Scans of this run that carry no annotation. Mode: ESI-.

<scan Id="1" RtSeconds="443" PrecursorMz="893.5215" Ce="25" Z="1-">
<peaks>
<p mz="114.949" intensity="28"/>
<p mz="128.154" intensity="31"/>
<p mz="241.011" intensity="51"/>
<p mz="267.235" intensity="42"/>
<p mz="355.915" intensity="32"/>
<p mz="511.108" intensity="32"/>
<p mz="542.848" intensity="32"/>
<p mz="713.348" intensity="29"/>
<p mz="788.785" intensity="28"/>
<p mz="893.518" intensity="100"/>
</peaks>
</scan>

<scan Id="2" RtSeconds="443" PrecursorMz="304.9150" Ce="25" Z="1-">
<peaks>
<p mz="146.961" intensity="17"/>
<p mz="174.956" intensity="100"/>
<p mz="304.915" intensity="3"/>
</peaks>
</scan>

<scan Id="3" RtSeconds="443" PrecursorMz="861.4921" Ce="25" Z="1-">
<peaks>
<p mz="101.087" intensity="19"/>
<p mz="174.957" intensity="37"/>
<p mz="217.015" intensity="24"/>
<p mz="255.234" intensity="100"/>
<p mz="327.235" intensity="29"/>
<p mz="362.385" intensity="20"/>
<p mz="793.509" intensity="73"/>
</peaks>
</scan>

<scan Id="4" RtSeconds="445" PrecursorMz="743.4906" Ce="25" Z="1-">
<peaks>
<p mz="112.986" intensity="19"/>
<p mz="119.942" intensity="17"/>
<p mz="213.898" intensity="63"/>
<p mz="251.203" intensity="70"/>
<p mz="253.220" intensity="30"/>
<p mz="279.235" intensity="36"/>
<p mz="281.250" intensity="100"/>
<p mz="301.904" intensity="20"/>
<p mz="683.512" intensity="34"/>
<p mz="743.490" intensity="45"/>
</peaks>
</scan>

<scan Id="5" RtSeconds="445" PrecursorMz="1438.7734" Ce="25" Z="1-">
<peaks>
<p mz="125.924" intensity="38"/>
<p mz="150.889" intensity="44"/>
<p mz="215.257" intensity="100"/>
<p mz="290.087" intensity="59"/>
<p mz="470.459" intensity="44"/>
</peaks>
</scan>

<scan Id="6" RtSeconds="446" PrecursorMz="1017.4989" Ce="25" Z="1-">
<peaks>
<p mz="112.985" intensity="21"/>
<p mz="164.919" intensity="15"/>
<p mz="174.958" intensity="16"/>
<p mz="241.012" intensity="43"/>
<p mz="281.250" intensity="21"/>
<p mz="417.243" intensity="17"/>
<p mz="629.328" intensity="16"/>
<p mz="821.316" intensity="16"/>
<p mz="881.533" intensity="100"/>
</peaks>
</scan>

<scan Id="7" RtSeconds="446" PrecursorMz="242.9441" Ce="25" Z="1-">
<peaks>
<p mz="146.961" intensity="28"/>
<p mz="174.956" intensity="100"/>
</peaks>
</scan>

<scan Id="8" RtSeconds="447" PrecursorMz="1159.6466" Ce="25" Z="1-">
<peaks>
<p mz="83.460" intensity="10"/>
<p mz="1119.034" intensity="10"/>
<p mz="1159.648" intensity="100"/>
</peaks>
</scan>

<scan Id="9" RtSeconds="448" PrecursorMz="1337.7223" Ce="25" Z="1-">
<peaks>
<p mz="112.985" intensity="96"/>
<p mz="131.901" intensity="74"/>
<p mz="292.141" intensity="85"/>
<p mz="368.073" intensity="82"/>
<p mz="419.053" intensity="98"/>
<p mz="499.481" intensity="88"/>
<p mz="843.457" intensity="81"/>
<p mz="1232.827" intensity="100"/>
</peaks>
</scan>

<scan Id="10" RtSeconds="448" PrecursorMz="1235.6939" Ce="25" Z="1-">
<peaks>
<p mz="87.008" intensity="34"/>
<p mz="290.088" intensity="100"/>
<p mz="299.770" intensity="32"/>
<p mz="301.900" intensity="38"/>
<p mz="312.071" intensity="57"/>
<p mz="512.939" intensity="27"/>
<p mz="542.933" intensity="32"/>
<p mz="558.485" intensity="32"/>
<p mz="1167.707" intensity="44"/>
</peaks>
</scan>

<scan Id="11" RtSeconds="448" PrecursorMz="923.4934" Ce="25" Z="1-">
<peaks>
<p mz="95.031" intensity="22"/>
<p mz="96.970" intensity="22"/>
<p mz="162.806" intensity="29"/>
<p mz="241.014" intensity="29"/>
<p mz="328.998" intensity="54"/>
<p mz="476.386" intensity="24"/>
<p mz="487.226" intensity="27"/>
<p mz="505.308" intensity="26"/>
<p mz="855.512" intensity="100"/>
</peaks>
</scan>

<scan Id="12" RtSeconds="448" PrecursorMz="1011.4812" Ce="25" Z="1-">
<peaks>
<p mz="215.267" intensity="46"/>
<p mz="363.251" intensity="23"/>
<p mz="399.002" intensity="51"/>
<p mz="417.012" intensity="100"/>
<p mz="483.145" intensity="21"/>
<p mz="808.280" intensity="24"/>
</peaks>
</scan>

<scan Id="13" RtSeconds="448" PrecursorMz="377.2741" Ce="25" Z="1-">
<peaks>
<p mz="104.953" intensity="100"/>
<p mz="112.984" intensity="31"/>
<p mz="174.956" intensity="35"/>
<p mz="178.949" intensity="36"/>
<p mz="203.176" intensity="36"/>
<p mz="240.965" intensity="42"/>
</peaks>
</scan>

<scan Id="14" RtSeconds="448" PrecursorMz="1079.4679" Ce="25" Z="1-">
<peaks>
<p mz="165.871" intensity="37"/>
<p mz="324.967" intensity="56"/>
<p mz="392.954" intensity="67"/>
<p mz="417.014" intensity="100"/>
<p mz="435.761" intensity="38"/>
<p mz="493.476" intensity="42"/>
<p mz="563.302" intensity="39"/>
<p mz="655.919" intensity="38"/>
<p mz="767.432" intensity="40"/>
<p mz="970.152" intensity="45"/>
</peaks>
</scan>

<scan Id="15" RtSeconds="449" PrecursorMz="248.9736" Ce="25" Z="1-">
<peaks>
<p mz="112.985" intensity="100"/>
<p mz="180.912" intensity="8"/>
<p mz="180.924" intensity="2"/>
<p mz="180.973" intensity="3"/>
<p mz="248.974" intensity="93"/>
</peaks>
</scan>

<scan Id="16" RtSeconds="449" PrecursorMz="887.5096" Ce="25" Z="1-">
<peaks>
<p mz="162.810" intensity="6"/>
<p mz="281.250" intensity="100"/>
<p mz="283.245" intensity="18"/>
<p mz="327.235" intensity="53"/>
<p mz="434.450" intensity="7"/>
<p mz="609.461" intensity="7"/>
<p mz="819.520" intensity="44"/>
</peaks>
</scan>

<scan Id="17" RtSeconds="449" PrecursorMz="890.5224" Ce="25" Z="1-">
<peaks>
<p mz="112.985" intensity="100"/>
<p mz="146.632" intensity="11"/>
<p mz="263.404" intensity="13"/>
<p mz="618.240" intensity="11"/>
<p mz="643.943" intensity="13"/>
</peaks>
</scan>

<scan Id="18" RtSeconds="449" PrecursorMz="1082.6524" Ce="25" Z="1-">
<peaks>
<p mz="101.024" intensity="25"/>
<p mz="112.985" intensity="22"/>
<p mz="122.881" intensity="21"/>
<p mz="161.046" intensity="58"/>
<p mz="179.055" intensity="31"/>
<p mz="301.901" intensity="27"/>
<p mz="565.159" intensity="23"/>
<p mz="829.487" intensity="21"/>
<p mz="1036.647" intensity="100"/>
<p mz="1069.174" intensity="25"/>
</peaks>
</scan>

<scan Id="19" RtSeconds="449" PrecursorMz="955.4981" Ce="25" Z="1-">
<peaks>
<p mz="281.249" intensity="100"/>
<p mz="294.004" intensity="18"/>
<p mz="327.234" intensity="57"/>
<p mz="339.985" intensity="19"/>
<p mz="485.560" intensity="20"/>
<p mz="819.523" intensity="75"/>
</peaks>
</scan>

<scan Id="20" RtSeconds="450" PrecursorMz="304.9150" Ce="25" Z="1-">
<peaks>
<p mz="146.961" intensity="17"/>
<p mz="174.956" intensity="100"/>
<p mz="304.915" intensity="3"/>
</peaks>
</scan>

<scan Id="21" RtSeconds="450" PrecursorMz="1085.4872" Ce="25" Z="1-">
<peaks>
<p mz="236.948" intensity="17"/>
<p mz="238.116" intensity="15"/>
<p mz="301.905" intensity="17"/>
<p mz="330.986" intensity="17"/>
<p mz="398.969" intensity="18"/>
<p mz="417.245" intensity="17"/>
<p mz="504.458" intensity="17"/>
<p mz="610.536" intensity="15"/>
<p mz="659.517" intensity="14"/>
<p mz="881.520" intensity="100"/>
</peaks>
</scan>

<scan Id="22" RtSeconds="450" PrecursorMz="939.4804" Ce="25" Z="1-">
<peaks>
<p mz="112.985" intensity="24"/>
<p mz="270.123" intensity="19"/>
<p mz="281.250" intensity="32"/>
<p mz="290.969" intensity="18"/>
<p mz="301.947" intensity="37"/>
<p mz="881.523" intensity="100"/>
</peaks>
</scan>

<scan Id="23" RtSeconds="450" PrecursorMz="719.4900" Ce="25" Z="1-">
<peaks>
<p mz="213.866" intensity="22"/>
<p mz="227.202" intensity="81"/>
<p mz="253.217" intensity="44"/>
<p mz="255.234" intensity="40"/>
<p mz="281.250" intensity="100"/>
<p mz="341.719" intensity="9"/>
<p mz="719.492" intensity="45"/>
</peaks>
</scan>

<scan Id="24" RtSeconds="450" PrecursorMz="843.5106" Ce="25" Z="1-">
<peaks>
<p mz="84.919" intensity="22"/>
<p mz="104.984" intensity="17"/>
<p mz="216.147" intensity="18"/>
<p mz="241.218" intensity="23"/>
<p mz="303.234" intensity="42"/>
<p mz="305.250" intensity="45"/>
<p mz="404.174" intensity="19"/>
<p mz="749.385" intensity="22"/>
<p mz="843.515" intensity="100"/>
</peaks>
</scan>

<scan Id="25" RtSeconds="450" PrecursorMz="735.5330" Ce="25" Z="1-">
<peaks>
<p mz="78.958" intensity="14"/>
<p mz="157.955" intensity="10"/>
<p mz="168.043" intensity="40"/>
<p mz="239.202" intensity="28"/>
<p mz="240.205" intensity="22"/>
<p mz="555.472" intensity="13"/>
<p mz="675.503" intensity="100"/>
</peaks>
</scan>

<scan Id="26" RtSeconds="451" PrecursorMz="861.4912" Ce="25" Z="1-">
<peaks>
<p mz="215.919" intensity="24"/>
<p mz="255.233" intensity="100"/>
<p mz="283.246" intensity="27"/>
<p mz="292.003" intensity="20"/>
<p mz="327.234" intensity="62"/>
<p mz="793.503" intensity="79"/>
</peaks>
</scan>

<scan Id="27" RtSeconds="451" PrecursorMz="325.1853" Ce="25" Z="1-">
<peaks>
<p mz="85.950" intensity="4"/>
<p mz="99.989" intensity="4"/>
<p mz="104.953" intensity="5"/>
<p mz="126.905" intensity="5"/>
<p mz="144.904" intensity="5"/>
<p mz="174.956" intensity="8"/>
<p mz="189.008" intensity="37"/>
<p mz="216.115" intensity="6"/>
<p mz="285.125" intensity="4"/>
<p mz="325.184" intensity="100"/>
</peaks>
</scan>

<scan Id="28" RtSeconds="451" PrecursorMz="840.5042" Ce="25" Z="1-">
<peaks>
<p mz="112.985" intensity="100"/>
<p mz="183.057" intensity="24"/>
<p mz="215.079" intensity="48"/>
<p mz="431.309" intensity="24"/>
<p mz="480.465" intensity="25"/>
</peaks>
</scan>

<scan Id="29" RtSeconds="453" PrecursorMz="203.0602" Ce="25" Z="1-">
<peaks>
<p mz="114.938" intensity="7"/>
<p mz="118.965" intensity="10"/>
<p mz="156.999" intensity="4"/>
<p mz="158.998" intensity="5"/>
<p mz="160.893" intensity="3"/>
<p mz="161.013" intensity="100"/>
<p mz="184.951" intensity="2"/>
<p mz="201.045" intensity="3"/>
<p mz="203.060" intensity="22"/>
</peaks>
</scan>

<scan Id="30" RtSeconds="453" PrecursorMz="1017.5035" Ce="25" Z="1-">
<peaks>
<p mz="114.972" intensity="12"/>
<p mz="230.920" intensity="12"/>
<p mz="236.949" intensity="16"/>
<p mz="241.013" intensity="18"/>
<p mz="281.249" intensity="25"/>
<p mz="303.236" intensity="16"/>
<p mz="323.038" intensity="17"/>
<p mz="328.997" intensity="25"/>
<p mz="575.223" intensity="22"/>
<p mz="881.518" intensity="100"/>
</peaks>
</scan>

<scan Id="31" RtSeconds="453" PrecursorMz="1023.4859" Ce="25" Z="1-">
<peaks>
<p mz="112.985" intensity="34"/>
<p mz="281.251" intensity="100"/>
<p mz="327.234" intensity="32"/>
<p mz="819.523" intensity="89"/>
</peaks>
</scan>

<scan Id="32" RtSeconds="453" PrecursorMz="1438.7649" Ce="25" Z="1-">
<peaks>
<p mz="135.639" intensity="78"/>
<p mz="306.085" intensity="95"/>
<p mz="610.767" intensity="88"/>
<p mz="1285.926" intensity="100"/>
</peaks>
</scan>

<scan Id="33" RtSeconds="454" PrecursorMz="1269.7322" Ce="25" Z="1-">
<peaks>
<p mz="278.953" intensity="86"/>
<p mz="305.812" intensity="98"/>
<p mz="409.460" intensity="100"/>
</peaks>
</scan>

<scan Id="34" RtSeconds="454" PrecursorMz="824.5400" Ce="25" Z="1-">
<peaks>
<p mz="147.191" intensity="54"/>
<p mz="171.103" intensity="77"/>
<p mz="255.233" intensity="83"/>
<p mz="274.260" intensity="59"/>
<p mz="301.220" intensity="99"/>
<p mz="302.222" intensity="100"/>
<p mz="333.838" intensity="51"/>
<p mz="444.411" intensity="58"/>
<p mz="528.327" intensity="55"/>
<p mz="764.524" intensity="86"/>
</peaks>
</scan>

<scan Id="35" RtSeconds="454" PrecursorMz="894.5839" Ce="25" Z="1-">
<peaks>
<p mz="89.023" intensity="91"/>
<p mz="184.568" intensity="87"/>
<p mz="208.690" intensity="87"/>
<p mz="256.572" intensity="100"/>
</peaks>
</scan>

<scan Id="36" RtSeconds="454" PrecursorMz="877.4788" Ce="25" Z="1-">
<peaks>
<p mz="85.994" intensity="16"/>
<p mz="142.908" intensity="18"/>
<p mz="281.249" intensity="100"/>
<p mz="327.236" intensity="30"/>
<p mz="428.109" intensity="18"/>
<p mz="631.328" intensity="18"/>
<p mz="819.526" intensity="49"/>
</peaks>
</scan>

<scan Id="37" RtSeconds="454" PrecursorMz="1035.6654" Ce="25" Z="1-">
<peaks>
<p mz="89.024" intensity="37"/>
<p mz="100.040" intensity="31"/>
<p mz="101.024" intensity="45"/>
<p mz="119.034" intensity="40"/>
<p mz="353.981" intensity="39"/>
<p mz="1035.655" intensity="100"/>
</peaks>
</scan>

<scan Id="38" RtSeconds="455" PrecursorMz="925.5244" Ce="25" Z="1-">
<peaks>
<p mz="78.958" intensity="48"/>
<p mz="171.007" intensity="100"/>
<p mz="279.235" intensity="49"/>
<p mz="281.250" intensity="48"/>
<p mz="442.282" intensity="33"/>
<p mz="657.982" intensity="39"/>
<p mz="745.169" intensity="36"/>
<p mz="761.468" intensity="34"/>
<p mz="857.513" intensity="52"/>
<p mz="925.530" intensity="53"/>
</peaks>
</scan>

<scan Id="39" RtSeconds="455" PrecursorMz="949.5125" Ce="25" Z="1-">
<peaks>
<p mz="152.995" intensity="13"/>
<p mz="241.013" intensity="26"/>
<p mz="279.234" intensity="14"/>
<p mz="281.251" intensity="18"/>
<p mz="303.233" intensity="15"/>
<p mz="310.984" intensity="12"/>
<p mz="328.996" intensity="57"/>
<p mz="577.284" intensity="10"/>
<p mz="593.235" intensity="11"/>
<p mz="881.523" intensity="100"/>
</peaks>
</scan>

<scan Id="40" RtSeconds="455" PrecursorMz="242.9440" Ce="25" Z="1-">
<peaks>
<p mz="146.961" intensity="27"/>
<p mz="174.956" intensity="100"/>
</peaks>
</scan>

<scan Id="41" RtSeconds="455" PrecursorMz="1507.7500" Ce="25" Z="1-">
<peaks>
<p mz="86.627" intensity="65"/>
<p mz="188.278" intensity="59"/>
<p mz="290.090" intensity="100"/>
<p mz="374.189" intensity="75"/>
<p mz="652.703" intensity="71"/>
</peaks>
</scan>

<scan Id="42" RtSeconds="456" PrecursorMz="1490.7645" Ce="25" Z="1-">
<peaks>
<p mz="87.008" intensity="69"/>
<p mz="100.040" intensity="14"/>
<p mz="101.024" intensity="14"/>
<p mz="142.050" intensity="12"/>
<p mz="143.035" intensity="17"/>
<p mz="217.253" intensity="13"/>
<p mz="290.089" intensity="100"/>
<p mz="312.072" intensity="28"/>
<p mz="1063.704" intensity="17"/>
<p mz="1354.800" intensity="59"/>
</peaks>
</scan>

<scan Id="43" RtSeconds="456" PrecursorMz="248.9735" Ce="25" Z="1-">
<peaks>
<p mz="112.985" intensity="63"/>
<p mz="154.973" intensity="1"/>
<p mz="180.912" intensity="3"/>
<p mz="180.924" intensity="2"/>
<p mz="180.973" intensity="1"/>
<p mz="248.974" intensity="100"/>
</peaks>
</scan>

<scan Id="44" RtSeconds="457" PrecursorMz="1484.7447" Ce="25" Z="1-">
<peaks>
<p mz="403.317" intensity="100"/>
<p mz="436.776" intensity="79"/>
<p mz="1087.638" intensity="88"/>
<p mz="1197.335" intensity="81"/>
</peaks>
</scan>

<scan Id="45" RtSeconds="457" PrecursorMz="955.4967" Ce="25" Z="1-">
<peaks>
<p mz="112.985" intensity="18"/>
<p mz="152.996" intensity="10"/>
<p mz="281.249" intensity="100"/>
<p mz="283.244" intensity="8"/>
<p mz="301.905" intensity="28"/>
<p mz="327.234" intensity="29"/>
<p mz="537.283" intensity="10"/>
<p mz="651.858" intensity="8"/>
<p mz="819.523" intensity="72"/>
</peaks>
</scan>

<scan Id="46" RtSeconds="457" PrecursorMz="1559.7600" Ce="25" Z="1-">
<peaks>
<p mz="87.008" intensity="83"/>
<p mz="290.091" intensity="83"/>
<p mz="705.702" intensity="74"/>
<p mz="883.299" intensity="100"/>
</peaks>
</scan>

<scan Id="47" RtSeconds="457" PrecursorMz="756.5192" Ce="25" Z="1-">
<peaks>
<p mz="246.151" intensity="10"/>
<p mz="303.234" intensity="100"/>
<p mz="631.693" intensity="11"/>
<p mz="696.500" intensity="37"/>
</peaks>
</scan>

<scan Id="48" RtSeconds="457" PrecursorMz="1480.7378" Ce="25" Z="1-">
<peaks>
<p mz="87.008" intensity="52"/>
<p mz="169.909" intensity="58"/>
<p mz="290.090" intensity="100"/>
<p mz="295.302" intensity="50"/>
<p mz="691.045" intensity="62"/>
<p mz="734.716" intensity="57"/>
<p mz="1223.124" intensity="57"/>
<p mz="1387.381" intensity="62"/>
</peaks>
</scan>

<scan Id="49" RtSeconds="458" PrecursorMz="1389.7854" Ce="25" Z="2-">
<peaks>
<p mz="87.008" intensity="37"/>
<p mz="161.417" intensity="35"/>
<p mz="290.090" intensity="100"/>
<p mz="301.953" intensity="60"/>
<p mz="847.273" intensity="37"/>
<p mz="1354.790" intensity="56"/>
<p mz="1355.788" intensity="65"/>
<p mz="1356.804" intensity="48"/>
<p mz="2283.014" intensity="44"/>
<p mz="2554.882" intensity="41"/>
</peaks>
</scan>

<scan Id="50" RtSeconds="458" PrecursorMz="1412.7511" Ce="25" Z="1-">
<peaks>
<p mz="87.008" intensity="59"/>
<p mz="149.437" intensity="32"/>
<p mz="290.090" intensity="100"/>
<p mz="1354.782" intensity="53"/>
</peaks>
</scan>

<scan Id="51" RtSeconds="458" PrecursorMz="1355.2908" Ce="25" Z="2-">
<peaks>
<p mz="87.008" intensity="42"/>
<p mz="100.040" intensity="7"/>
<p mz="101.024" intensity="9"/>
<p mz="113.024" intensity="7"/>
<p mz="142.050" intensity="7"/>
<p mz="143.034" intensity="6"/>
<p mz="290.089" intensity="100"/>
<p mz="291.092" intensity="9"/>
<p mz="1063.694" intensity="13"/>
<p mz="1064.697" intensity="11"/>
</peaks>
</scan>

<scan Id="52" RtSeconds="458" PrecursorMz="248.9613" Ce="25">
<peaks>
<p mz="112.985" intensity="100"/>
<p mz="154.973" intensity="3"/>
<p mz="180.912" intensity="8"/>
<p mz="180.925" intensity="3"/>
<p mz="180.973" intensity="2"/>
</peaks>
</scan>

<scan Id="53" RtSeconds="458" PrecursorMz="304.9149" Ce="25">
<peaks>
<p mz="146.961" intensity="16"/>
<p mz="174.956" intensity="100"/>
<p mz="304.916" intensity="3"/>
</peaks>
</scan>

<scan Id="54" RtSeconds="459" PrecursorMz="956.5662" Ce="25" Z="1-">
<peaks>
<p mz="126.900" intensity="6"/>
<p mz="218.016" intensity="7"/>
<p mz="271.056" intensity="6"/>
<p mz="281.249" intensity="32"/>
<p mz="282.252" intensity="14"/>
<p mz="327.235" intensity="9"/>
<p mz="328.238" intensity="6"/>
<p mz="820.525" intensity="25"/>
<p mz="956.565" intensity="100"/>
</peaks>
</scan>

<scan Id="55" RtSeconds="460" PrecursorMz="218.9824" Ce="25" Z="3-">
<peaks>
<p mz="89.023" intensity="64"/>
<p mz="146.961" intensity="14"/>
<p mz="150.946" intensity="13"/>
<p mz="151.000" intensity="11"/>
<p mz="172.976" intensity="100"/>
<p mz="186.888" intensity="11"/>
<p mz="190.987" intensity="82"/>
<p mz="218.983" intensity="95"/>
<p mz="234.977" intensity="9"/>
<p mz="313.054" intensity="9"/>
</peaks>
</scan>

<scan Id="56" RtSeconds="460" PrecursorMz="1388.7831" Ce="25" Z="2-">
<peaks>
<p mz="87.008" intensity="91"/>
<p mz="217.072" intensity="74"/>
<p mz="290.091" intensity="88"/>
<p mz="330.264" intensity="73"/>
<p mz="1024.264" intensity="76"/>
<p mz="1354.777" intensity="88"/>
<p mz="1468.271" intensity="82"/>
<p mz="1957.478" intensity="100"/>
<p mz="2350.318" intensity="72"/>
<p mz="2730.672" intensity="74"/>
</peaks>
</scan>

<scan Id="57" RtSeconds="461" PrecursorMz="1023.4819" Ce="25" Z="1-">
<peaks>
<p mz="96.909" intensity="16"/>
<p mz="112.985" intensity="20"/>
<p mz="216.129" intensity="14"/>
<p mz="241.206" intensity="15"/>
<p mz="281.250" intensity="66"/>
<p mz="283.245" intensity="17"/>
<p mz="327.235" intensity="65"/>
<p mz="508.724" intensity="15"/>
<p mz="819.518" intensity="100"/>
</peaks>
</scan>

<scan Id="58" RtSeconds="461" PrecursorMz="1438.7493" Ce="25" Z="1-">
<peaks>
<p mz="98.061" intensity="79"/>
<p mz="319.940" intensity="94"/>
<p mz="728.342" intensity="80"/>
<p mz="732.598" intensity="100"/>
<p mz="747.104" intensity="100"/>
<p mz="1066.522" intensity="92"/>
<p mz="1179.347" intensity="81"/>
</peaks>
</scan>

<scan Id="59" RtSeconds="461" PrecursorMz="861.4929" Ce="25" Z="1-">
<peaks>
<p mz="229.021" intensity="34"/>
<p mz="255.233" intensity="70"/>
<p mz="301.904" intensity="69"/>
<p mz="327.234" intensity="50"/>
<p mz="373.018" intensity="34"/>
<p mz="557.906" intensity="38"/>
<p mz="793.504" intensity="100"/>
</peaks>
</scan>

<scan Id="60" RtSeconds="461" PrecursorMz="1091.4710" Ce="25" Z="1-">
<peaks>
<p mz="281.250" intensity="37"/>
<p mz="327.234" intensity="42"/>
<p mz="567.155" intensity="31"/>
<p mz="819.526" intensity="100"/>
<p mz="897.075" intensity="34"/>
</peaks>
</scan>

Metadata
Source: Homo sapiens
Mass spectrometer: ABI Sciex 6600 TripleTOF
Sample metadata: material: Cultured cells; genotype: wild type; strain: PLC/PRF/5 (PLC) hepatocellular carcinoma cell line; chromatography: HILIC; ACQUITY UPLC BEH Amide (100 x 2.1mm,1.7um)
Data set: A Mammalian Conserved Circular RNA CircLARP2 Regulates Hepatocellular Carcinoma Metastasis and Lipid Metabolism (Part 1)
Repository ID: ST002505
